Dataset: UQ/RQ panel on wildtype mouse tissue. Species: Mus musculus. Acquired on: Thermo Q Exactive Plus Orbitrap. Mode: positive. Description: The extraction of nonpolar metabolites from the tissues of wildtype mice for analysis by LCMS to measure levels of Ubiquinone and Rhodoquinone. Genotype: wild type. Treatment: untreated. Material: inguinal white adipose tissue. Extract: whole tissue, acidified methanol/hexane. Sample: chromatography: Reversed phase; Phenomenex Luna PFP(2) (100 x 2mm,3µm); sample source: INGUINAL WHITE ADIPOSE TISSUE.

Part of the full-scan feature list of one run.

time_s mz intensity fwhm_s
373 953.8 1.2e5 8
373 969.7 1.7e5 8
373 948.8 8.5e4 7
374 943.7 2.9e5 16
374 872.8 2.3e5 2
374 927.7 2.1e5 17
375 685.4 8.8e4 8
375 851.7 1.1e5 3
376 852.7 1.0e5 3
377 612.6 5.7e4 10
377 919.7 1.3e6 7
377 894.7 7.0e5 4
377 903.7 6.2e5 10
377 898.8 5.7e5 9
378 601.5 1.9e5 4
378 602.5 7.8e4 6
378 881.8 4.9e4 6
379 899.8 3.6e5 9
379 846.8 3.1e5 4
379 825.7 6.3e4 4
380 893.7 1.2e6 11
380 872.8 7.0e5 7
380 877.7 6.9e5 12
380 867.7 4.9e5 10
380 851.7 3.0e5 7
380 663.5 2.2e5 18
380 855.8 6.8e4 7
380 600.5 4.8e4 7
380 601.5 1.8e5 2
381 846.8 2.3e5 5
382 874.8 1.2e5 6
383 825.7 8.7e4 8
383 696.7 5.9e4 6
383 841.7 1.2e5 11
383 668.6 1.1e5 5
383 820.7 7.3e4 7
383 601.5 6.1e4 7
383 638.6 5.9e4 14
386 696.7 9.8e4 3
386 685.4 7.7e4 9
386 603.5 5.2e4 7
388 640.6 8.0e4 12
388 638.6 9.1e4 6
389 668.6 1.8e5 7
389 696.7 1.2e5 8
389 955.8 4.9e4 18
389 610.6 5.8e4 12
389 971.7 5.6e4 19
391 945.7 1.5e5 11
391 663.5 1.3e5 3
391 929.8 1.2e5 11
391 685.4 8.6e4 10
392 610.6 6.0e4 7
393 880.6 4.9e4 17
394 908.7 1.4e5 15
396 886.8 6.3e4 7
396 907.7 2.2e5 15
396 860.8 7.1e4 2
396 697.7 5.8e4 4
397 881.7 2.0e5 10
397 865.7 1.8e5 7
397 638.6 1.5e5 14
398 668.6 2.0e5 8
398 855.7 6.7e4 10
398 839.7 6.5e4 6
399 610.6 6.0e4 6
400 668.6 2.0e5 4
401 696.7 1.9e5 9
401 639.6 6.0e4 11
401 666.6 7.4e4 17
401 685.4 6.8e4 16
402 601.5 7.3e4 2
402 612.6 6.1e4 7
405 876.8 5.8e4 4
405 905.8 6.0e5 8
405 874.8 3.1e5 4
405 947.7 6.8e4 28
406 921.7 9.3e5 8
406 900.8 4.7e5 7
406 603.5 1.1e5 15
408 601.5 1.7e5 8
408 834.2 1.4e5 3
409 895.7 9.9e5 12
409 879.8 6.3e5 13
409 874.8 4.9e5 7
409 612.6 5.0e4 4
410 854.7 1.2e5 5
411 832.2 3.2e5 9
411 834.2 2.2e5 7
411 881.8 1.2e5 12
411 876.8 9.5e4 5
412 848.8 1.5e5 12
415 869.7 3.7e5 14
415 853.7 2.7e5 8
415 601.5 6.3e4 12
415 843.7 6.8e4 11
416 827.7 5.2e4 4
420 685.4 7.7e4 6
420 915.7 6.2e4 31
422 612.6 5.0e4 8
424 685.4 7.1e4 10
424 915.7 5.7e4 2
425 905.8 5.6e4 7
426 915.7 5.1e4 2
427 879.8 6.6e4 12
428 909.7 2.8e5 28
428 888.8 5.1e4 9
430 883.7 1.7e5 22
430 910.7 1.7e5 27
430 612.6 6.4e4 6
432 915.7 6.0e4 10
433 685.4 6.5e4 4
433 615.6 5.2e4 18
434 663.5 1.0e5 4
438 612.6 4.9e4 6
438 685.4 6.1e4 7
440 949.8 8.8e4 10
440 612.6 5.4e4 3
441 678.5 6.8e4 36
441 876.8 9.1e4 4
442 923.8 4.7e5 12
443 907.8 3.7e5 11
443 902.8 2.0e5 10
443 603.5 1.4e5 10
445 897.7 4.8e5 12
445 881.8 3.6e5 11
445 876.8 2.0e5 10
451 850.8 5.0e4 9
452 871.7 1.4e5 13
453 855.8 1.1e5 10
453 685.4 5.3e4 7
456 612.6 5.0e4 6
457 915.7 6.8e4 20
458 685.4 5.7e4 7
462 915.7 6.2e4 7
463 685.4 5.6e4 4
466 680.5 5.9e4 10
469 915.7 7.0e4 7
469 685.4 6.7e4 14
473 663.5 1.3e5 28
473 915.7 6.6e4 3
473 612.6 6.2e4 14
473 603.5 6.0e4 2
473 887.7 4.8e4 174
476 603.5 6.3e4 4
480 915.7 6.2e4 9
480 603.5 6.2e4 2
481 603.5 6.7e4 1
481 615.6 5.0e4 38
482 612.6 4.8e4 1
483 615.6 4.8e4 1
483 612.6 5.9e4 1
484 612.6 5.3e4 1
485 685.4 6.6e4 3
485 680.5 5.8e4 1
485 615.6 5.2e4 8
485 906.3 1.4e5 13
485 664.5 9.0e4 1
485 612.6 6.6e4 1
486 603.5 7.0e4 5
486 612.6 5.3e4 1
488 612.6 5.7e4 1
488 685.4 6.3e4 3
488 951.8 5.0e4 10
488 680.5 6.4e4 4
490 685.4 5.7e4 1
491 612.6 5.6e4 1
491 620.4 5.0e4 14
492 603.5 7.8e4 6
493 685.4 6.1e4 2
493 612.6 7.1e4 1
493 680.5 8.2e4 2
493 680.5 7.8e4 1
493 909.8 8.1e4 4
494 925.8 1.4e5 11
494 612.6 5.6e4 2
494 615.6 4.8e4 5
495 915.7 6.5e4 13
495 679.5 4.7e4 22
495 612.6 5.5e4 1
496 927.8 4.7e4 12
496 931.7 6.6e4 154
496 685.4 6.3e4 5
496 614.6 5.8e4 59
498 603.5 6.8e4 5
500 612.6 4.9e4 1
501 899.8 6.2e4 15
501 612.6 5.4e4 2
502 615.6 5.1e4 5
503 612.6 5.8e4 2
503 685.4 6.1e4 5
504 615.6 4.8e4 6
505 603.5 6.4e4 3
505 603.5 7.3e4 3
505 612.6 6.2e4 2
505 915.7 6.1e4 9
507 612.6 5.9e4 1
509 685.4 6.2e4 1
510 615.6 5.3e4 2
512 612.6 5.7e4 1
